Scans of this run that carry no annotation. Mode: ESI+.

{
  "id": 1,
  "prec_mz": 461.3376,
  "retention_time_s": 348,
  "mz": [461.337,459.325,446.333,442.351,385.084,371.250,345.176,337.004,325.165,317.251,314.185,310.991,299.275,287.111,277.232,273.181,233.162,215.041,189.107,185.136,184.079,183.121,169.811,165.092,149.135,147.119,142.069,141.066,139.111,117.071,114.059,109.104,95.088,85.028,83.087,81.069],
  "intensity": [1000,52,11,11,7,8,8,7,8,8,9,7,10,10,8,9,13,10,10,9,7,9,11,30,7,13,24,232,8,7,8,8,13,7,8,8]
}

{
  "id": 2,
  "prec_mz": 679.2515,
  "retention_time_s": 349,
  "mz": [677.371,367.141,366.139,365.136,365.084,339.117,338.107,337.104,337.039,335.212],
  "intensity": [10,34,133,653,14,34,196,1000,16,15]
}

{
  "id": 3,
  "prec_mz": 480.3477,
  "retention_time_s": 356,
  "mz": [480.345,478.807,477.321,464.317,463.314,462.323,461.301,451.213,443.351,441.339,423.270,421.000,340.293,339.289,334.119,313.278,284.121,240.102,237.841,219.136,213.166,191.101,185.079,184.075,181.024,175.111,165.089,160.096,155.016,126.094,125.001,104.106,98.983,89.058,86.098,81.073],
  "intensity": [1000,30,30,28,34,38,38,23,42,22,26,27,62,121,23,36,26,97,21,23,29,35,50,271,42,23,75,26,40,36,144,397,26,23,137,22]
}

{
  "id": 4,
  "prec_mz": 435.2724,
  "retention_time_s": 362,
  "mz": [435.272,419.272,418.269,417.264,366.148,361.203,357.250,349.187,348.185,347.183,347.121,335.160,318.246,317.265,307.154,296.156,295.152,267.151,266.150,265.148,210.085,209.082,196.068,195.064,193.124,183.060,182.053,165.055,149.142,140.044,139.036,125.020,119.085,105.035,94.066,81.072],
  "intensity": [1000,39,189,316,36,47,51,35,155,732,40,49,31,32,61,95,265,133,373,45,51,65,39,245,50,59,516,35,32,44,40,59,82,38,62,37]
}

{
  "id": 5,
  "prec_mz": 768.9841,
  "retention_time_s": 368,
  "mz": [768.990,767.434,767.006,766.509,765.510,760.965,760.481,728.397,479.246,469.338,452.272,451.228,419.720,395.278,394.337,371.298,359.296,318.254,317.248,298.172,296.699,292.243,291.237,265.165,248.206,247.204,242.288,221.140,195.139,147.079,144.073,135.084,133.087,121.067,89.059,87.043],
  "intensity": [1000,89,333,445,49,89,147,53,56,52,50,47,64,57,48,130,101,51,75,58,58,84,97,93,48,203,58,99,91,54,104,53,237,70,203,54]
}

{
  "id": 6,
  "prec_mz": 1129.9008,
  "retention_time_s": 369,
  "mz": [755.610,754.607,753.603,736.597,735.593,717.582,361.302,360.298,359.295,342.288,341.284,324.277,323.273,277.217,263.200,249.185,245.227,237.185,235.169,231.210,223.170,217.195,209.154,205.195,205.158,203.180,195.139,191.180,189.163,181.122,177.163,169.123,163.148,149.133,135.117,121.102],
  "intensity": [43,168,306,37,68,13,31,249,1000,28,109,14,57,20,41,43,24,20,18,15,29,15,32,13,14,19,52,17,17,22,39,21,38,40,27,11]
}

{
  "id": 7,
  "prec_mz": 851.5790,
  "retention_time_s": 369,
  "mz": [851.568,807.998,477.286,476.286,475.283,458.280,457.270,361.310,360.298,359.295,343.292,342.285,341.285,324.278,323.273,277.215,263.201,259.207,249.185,231.210,223.168,213.161,209.151,205.158,203.180,195.136,191.178,177.165,177.129,167.111,163.147,149.131,149.094,135.116,121.100,98.983],
  "intensity": [23,20,25,206,1000,42,141,18,160,638,18,70,481,69,229,24,33,22,30,26,24,20,21,28,17,16,26,31,30,18,34,39,17,28,17,117]
}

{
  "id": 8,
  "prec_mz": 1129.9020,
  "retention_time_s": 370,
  "mz": [1129.902,756.613,755.610,754.608,753.604,737.599,736.595,735.593,717.585,699.570,361.301,360.298,359.295,342.287,341.284,323.274,277.217,263.201,249.185,245.226,237.184,235.170,231.212,223.170,217.195,209.154,205.158,203.180,195.138,191.179,181.123,177.164,169.123,163.148,149.133,135.117],
  "intensity": [14,12,68,252,474,15,49,102,17,12,32,258,1000,26,103,48,18,36,35,20,12,13,12,26,13,32,12,14,43,15,17,24,17,30,34,22]
}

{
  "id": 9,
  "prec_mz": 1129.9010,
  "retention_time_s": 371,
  "mz": [1129.903,755.612,754.606,753.604,736.593,735.591,699.570,361.303,360.298,359.295,342.289,341.285,324.274,323.272,277.217,263.201,249.185,245.229,237.185,235.170,231.212,223.169,219.175,209.155,205.162,203.181,195.138,191.178,189.164,181.123,177.164,169.120,163.148,151.112,149.133,135.117],
  "intensity": [12,50,160,377,50,67,13,43,252,1000,28,110,16,45,22,46,37,33,17,17,12,20,14,37,16,17,50,18,16,19,29,14,43,13,38,26]
}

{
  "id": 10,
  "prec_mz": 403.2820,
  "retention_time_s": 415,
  "mz": [403.281,401.317,401.265,400.321,396.942,384.345,384.280,383.321,371.220,367.843,360.267,357.263,343.254,315.354,299.211,273.179,256.218,255.230,247.160,230.138,224.232,202.838,193.099,187.152,163.075,146.111,141.020,139.110,139.084,133.101,131.075,125.020,107.086,93.072],
  "intensity": [1000,91,105,24,5,6,8,7,7,6,6,5,8,6,9,6,6,13,6,7,7,6,6,5,8,6,6,6,8,10,5,8,5,5]
}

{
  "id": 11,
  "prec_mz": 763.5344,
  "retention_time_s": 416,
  "mz": [761.571,761.514,760.575,744.563,403.282,395.265,394.264,394.214,393.261,355.280,333.239,133.086],
  "intensity": [20,11,39,10,13,51,222,12,1000,18,13,14]
}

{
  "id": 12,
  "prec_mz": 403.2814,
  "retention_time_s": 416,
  "mz": [403.280,401.314,401.265,401.173,400.318,399.315,395.755,343.257,342.106,341.246,337.097,312.310,306.264,304.748,277.037,271.217,245.184,238.866,233.154,220.164,205.174,205.084,201.094,200.135,189.157,183.122,174.139,163.071,157.119,155.141,145.101,125.017,121.062,112.113,105.034,101.072],
  "intensity": [1000,273,809,33,121,16,22,25,32,19,19,15,17,19,16,18,21,15,22,17,30,14,14,16,24,17,15,32,20,16,19,16,18,24,19,37]
}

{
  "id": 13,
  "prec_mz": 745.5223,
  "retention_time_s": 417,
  "mz": [745.521,743.539,395.261,394.262,393.262,393.184,377.258,376.253,375.250,366.142,365.133,333.241,133.086,125.020],
  "intensity": [18,15,19,148,655,16,57,247,1000,23,50,14,12,16]
}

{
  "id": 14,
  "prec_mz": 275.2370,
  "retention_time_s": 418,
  "mz": [275.235,261.853,259.097,257.220,233.074,229.932,161.126,159.117,149.131,145.102,136.961,129.069,122.104,121.094,119.082,109.098,109.059,108.049,107.051,105.027,96.053,95.084,95.050,94.043,91.056,85.101,82.077,81.071,81.034,81.015,79.055],
  "intensity": [1000,28,28,21,49,36,28,25,76,69,32,25,25,25,68,62,40,36,198,27,116,84,535,36,37,41,52,89,210,28,52]
}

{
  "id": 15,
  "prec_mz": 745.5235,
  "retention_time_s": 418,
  "mz": [743.538,403.282,395.271,394.263,393.262,377.257,376.252,375.250,375.164,366.145,365.137,125.022],
  "intensity": [11,18,24,194,814,36,217,1000,11,14,70,27]
}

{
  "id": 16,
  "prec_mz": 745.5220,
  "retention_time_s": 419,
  "mz": [743.529,743.430,742.435,669.951,587.390,433.259,428.282,411.303,404.286,404.246,403.285,395.264,394.260,393.261,393.199,388.086,377.252,376.256,375.252,375.169,371.302,367.133,366.138,365.137,364.811,340.407,256.928,254.144,210.119,199.771,180.098,177.109,157.136,137.099,135.117,83.084],
  "intensity": [31,20,20,19,24,24,22,20,70,29,138,45,199,1000,58,29,48,231,939,26,20,25,175,825,20,23,19,23,21,23,19,20,20,20,21,30]
}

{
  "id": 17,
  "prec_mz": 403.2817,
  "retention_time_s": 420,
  "mz": [403.281,401.311,401.264,401.216,401.179,400.706,400.313,313.299,285.179,199.132,169.046,145.103],
  "intensity": [1000,16,111,9,8,5,7,8,5,5,7,6]
}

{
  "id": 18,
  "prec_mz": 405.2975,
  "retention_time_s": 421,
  "mz": [405.296,403.411,403.343,403.278,391.343,387.333,386.328,371.345,364.316,364.131,354.355,348.298,320.741,312.067,301.258,290.155,267.040,239.110,203.937,195.134,195.121,189.160,164.076,163.076,163.005,159.117,157.106,155.135,149.027,133.089,119.064,111.113,107.085,99.113,95.050,86.060],
  "intensity": [892,18,18,1000,22,14,26,21,14,18,22,18,17,19,14,22,18,14,14,26,24,14,17,33,14,16,13,16,21,20,15,14,16,23,17,21]
}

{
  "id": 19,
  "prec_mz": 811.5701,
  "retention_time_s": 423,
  "mz": [809.559,435.304,434.296,433.292,403.278,402.271,401.267],
  "intensity": [20,50,237,1000,10,56,219]
}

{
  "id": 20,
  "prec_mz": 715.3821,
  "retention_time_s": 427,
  "mz": [402.271,401.267,339.114,338.106,337.104,337.045],
  "intensity": [33,135,14,245,1000,11]
}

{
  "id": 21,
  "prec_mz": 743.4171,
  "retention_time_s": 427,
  "mz": [741.489,740.417,739.471,403.203,402.271,401.263,398.760,387.244,370.313,369.297,366.139,365.308,365.136,363.249,339.291,217.211,201.167],
  "intensity": [19,10,12,10,18,133,10,27,14,22,224,21,1000,18,13,11,10]
}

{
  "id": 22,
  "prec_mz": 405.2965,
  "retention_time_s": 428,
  "mz": [405.297,403.271,402.302,402.267,402.172,401.274,393.174,391.143,365.122,363.294,345.284,337.101,333.174,324.374,319.262,291.180,262.121,231.206,208.077,201.164,201.026,199.149,189.111,177.162,173.131,171.077,163.107,151.100,141.938,135.116,133.083,125.020,121.101,117.062,113.058,91.055],
  "intensity": [1000,341,12,33,12,13,9,7,11,9,10,8,8,14,8,10,9,9,10,11,11,10,8,9,8,8,7,7,9,11,10,8,8,12,7,8]
}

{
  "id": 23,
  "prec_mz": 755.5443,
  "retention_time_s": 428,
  "mz": [753.486,405.297,403.274,402.269,401.266,379.277,378.269,377.266,375.252,125.022],
  "intensity": [14,64,38,279,1000,23,67,287,12,16]
}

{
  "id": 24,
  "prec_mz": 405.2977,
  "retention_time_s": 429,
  "mz": [405.299,403.274,403.168,402.269,401.958,401.265,399.774,375.296,359.780,331.199,303.229,301.241,288.200,277.116,272.244,247.121,246.226,231.151,218.106,210.144,196.124,195.121,193.989,174.001,165.077,163.070,161.129,157.106,148.119,147.979,133.101,125.022,113.057,96.084,95.073,81.069],
  "intensity": [1000,292,9,46,12,14,11,9,18,9,12,12,9,10,9,13,12,10,11,10,10,9,9,10,8,12,13,14,9,8,8,10,9,12,8,10]
}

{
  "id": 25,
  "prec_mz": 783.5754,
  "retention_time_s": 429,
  "mz": [406.304,405.298,403.272,402.270,401.266,125.021],
  "intensity": [24,105,76,418,1000,12]
}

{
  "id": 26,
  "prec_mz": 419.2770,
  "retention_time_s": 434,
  "mz": [419.277,417.298,417.206,406.110,383.340,377.210,367.248,359.257,354.734,317.198,303.193,300.143,293.112,283.102,279.134,276.098,259.212,243.215,243.141,240.112,227.160,216.996,209.186,209.138,195.096,193.122,165.087,163.151,161.129,161.011,159.028,150.065,144.143,133.105,125.092,121.095],
  "intensity": [1000,101,10,8,20,9,8,11,12,8,12,8,9,8,8,8,12,9,8,8,9,10,12,8,12,9,16,9,10,9,8,10,10,8,9,20]
}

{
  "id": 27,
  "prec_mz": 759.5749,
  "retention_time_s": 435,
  "mz": [406.298,405.294,404.286,403.283,402.270,401.266,380.286,379.282,377.265,303.267],
  "intensity": [13,73,259,1000,13,35,67,261,42,12]
}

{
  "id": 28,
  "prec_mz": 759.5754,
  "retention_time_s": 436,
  "mz": [405.289,404.285,403.282,401.267,381.284,380.286,379.281,377.264,303.267],
  "intensity": [50,275,1000,21,10,80,255,24,17]
}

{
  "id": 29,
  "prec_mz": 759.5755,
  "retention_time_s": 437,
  "mz": [447.307,405.288,404.284,403.282,401.271,381.282,380.282,379.282,378.267,377.268,343.260,337.111,303.274],
  "intensity": [12,54,228,1000,14,20,55,250,14,40,11,24,17]
}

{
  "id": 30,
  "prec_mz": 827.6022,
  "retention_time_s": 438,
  "mz": [590.424,449.315,448.312,447.308,445.284,405.289,404.288,403.282,400.274,345.274],
  "intensity": [26,49,279,1000,12,12,60,241,20,10]
}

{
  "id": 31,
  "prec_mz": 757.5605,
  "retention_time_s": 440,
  "mz": [754.490,405.290,404.286,403.282,401.265,379.271,378.270,377.267],
  "intensity": [10,42,236,1000,13,12,74,256]
}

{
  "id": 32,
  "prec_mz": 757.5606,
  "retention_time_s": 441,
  "mz": [405.291,404.286,403.282,401.263,379.271,378.270,377.267,125.021],
  "intensity": [42,237,1000,15,19,170,738,14]
}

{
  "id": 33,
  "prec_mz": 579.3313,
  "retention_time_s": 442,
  "mz": [579.333,577.385,525.274,524.273,523.268,506.261,505.258,450.198,449.192,449.141,437.244,393.127,387.770,387.266,375.122,319.059,293.115,263.999,262.996,244.984,237.051,235.001,219.001,216.990,210.129,207.003,199.001,191.009,188.993,180.990,170.981,162.980,152.995,145.007,134.984,101.022],
  "intensity": [715,198,54,98,261,155,402,99,498,51,52,100,120,119,134,59,83,115,1000,215,148,566,84,180,54,52,190,92,140,519,64,92,160,86,73,69]
}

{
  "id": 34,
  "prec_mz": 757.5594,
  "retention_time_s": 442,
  "mz": [405.287,404.284,403.282,401.263,400.253,399.249,379.273,378.269,377.266,125.021],
  "intensity": [40,231,1000,11,16,31,23,204,853,18]
}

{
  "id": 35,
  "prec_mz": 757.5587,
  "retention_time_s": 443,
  "mz": [405.290,404.285,403.282,401.265,400.253,399.249,379.271,378.270,377.266,125.021],
  "intensity": [35,253,1000,24,13,25,30,239,782,13]
}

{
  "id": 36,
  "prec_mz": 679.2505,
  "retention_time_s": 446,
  "mz": [677.611,677.494,677.406,671.953,621.418,518.422,393.246,371.240,368.731,367.128,366.172,366.135,365.136,365.061,364.161,362.946,362.816,350.257,339.100,338.106,337.108,337.030,331.186,323.289,315.169,301.183,295.112,291.140,251.140,239.132,218.099,211.148,193.124,174.129,120.111,97.099],
  "intensity": [26,41,72,29,24,36,20,21,21,41,30,141,1000,29,38,27,24,23,25,179,411,23,40,27,21,24,20,23,24,22,20,20,20,20,27,24]
}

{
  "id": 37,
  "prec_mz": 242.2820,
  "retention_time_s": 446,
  "mz": [242.284,231.954,212.170,176.016,147.981,132.976,125.095,109.104,105.071,95.088,85.101],
  "intensity": [1000,30,20,17,24,15,20,26,32,17,28]
}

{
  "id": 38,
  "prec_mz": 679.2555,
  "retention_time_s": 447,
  "mz": [677.476,677.400,676.443,676.406,667.268,664.452,631.406,498.272,483.388,366.138,365.135,364.179,363.293,343.015,339.107,338.111,337.102,325.247,321.236,319.206,303.205,302.120,287.275,271.214,261.108,259.144,243.101,242.283,221.123,189.163,178.122,164.926,133.087,115.054,105.029,95.085],
  "intensity": [59,70,23,32,25,23,43,24,25,146,1000,23,23,33,29,68,441,21,21,25,28,24,27,30,37,24,25,23,32,23,23,28,23,21,22,23]
}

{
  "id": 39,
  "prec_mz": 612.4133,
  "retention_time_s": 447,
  "mz": [612.418,610.624,610.431,610.392,609.868,609.467,609.409,609.342,601.420,592.452,577.950,561.377,522.875,481.217,427.220,403.275,394.210,355.067,337.108,317.172,302.206,294.077,281.240,277.230,277.057,234.086,233.172,233.075,215.135,186.122,141.045,133.086,109.101,105.070,101.094,87.043],
  "intensity": [1000,57,149,99,83,81,109,62,76,59,54,50,61,61,57,68,49,49,59,54,55,54,71,62,66,73,95,50,54,107,61,49,49,50,52,50]
}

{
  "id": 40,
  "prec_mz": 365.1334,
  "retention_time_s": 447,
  "mz": [365.136,363.294,318.299,307.294,305.272,304.273,303.268,303.150,286.254,285.258,245.225,243.100,222.192,221.193,217.202,208.176,207.174,177.127,165.156,163.113,159.115,135.117,135.082,131.086,128.061,123.111,121.101,119.085,111.116,109.100,109.065,95.086,95.049,93.048,82.035,81.035],
  "intensity": [1000,18,10,17,14,149,472,13,14,12,15,13,20,39,11,15,31,14,10,14,21,13,23,13,10,19,13,15,15,31,10,32,193,10,14,44]
}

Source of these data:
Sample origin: Homo sapiens
Mass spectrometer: maXis
Material: feces
Data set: Danone fermentation study
